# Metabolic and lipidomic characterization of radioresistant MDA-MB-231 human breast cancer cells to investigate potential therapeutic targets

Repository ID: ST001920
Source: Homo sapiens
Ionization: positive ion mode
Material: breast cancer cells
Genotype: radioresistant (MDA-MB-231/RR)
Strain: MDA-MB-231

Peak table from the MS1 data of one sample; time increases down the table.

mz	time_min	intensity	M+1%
782.7	0.98	3.0e4	-
684.0	0.98	2.3e4	-
522.2	0.98	2.1e4	-
811.1	0.98	1.9e4	-
834.2	0.98	1.8e4	-
578.2	0.98	3.1e4	-
792.3	0.99	2.7e4	59
822.7	0.99	2.2e4	-
684.0	0.99	1.9e4	-
830.7	0.99	1.9e4	-
808.5	0.99	2.4e4	77
822.2	0.99	2.4e4	-
824.9	0.99	2.2e4	-
824.2	0.99	1.9e4	-
904.6	0.99	1.9e4	-
795.3	0.99	1.8e4	-
842.3	0.99	1.8e4	-
734.5	0.99	3.6e4	-
799.7	0.99	2.9e4	-
806.5	0.99	2.8e4	-
808.8	0.99	2.4e4	-
783.8	0.99	2.0e4	-
795.6	0.99	2.0e4	-
668.4	0.99	2.0e4	-
1156.4	0.99	1.9e4	-
595.4	0.99	2.8e4	-
896.1	0.99	2.2e4	-
794.5	0.99	2.0e4	-
902.4	0.99	1.8e4	-
610.7	0.99	3.4e4	-
563.1	0.99	3.0e4	-
823.5	0.99	2.8e4	-
798.8	0.99	2.6e4	-
772.6	0.99	2.1e4	-
773.2	0.99	2.0e4	-
1041.9	0.99	1.9e4	-
703.4	1.00	2.6e4	-
778.0	1.00	2.4e4	-
704.4	1.00	2.4e4	-
1042.5	1.00	2.2e4	-
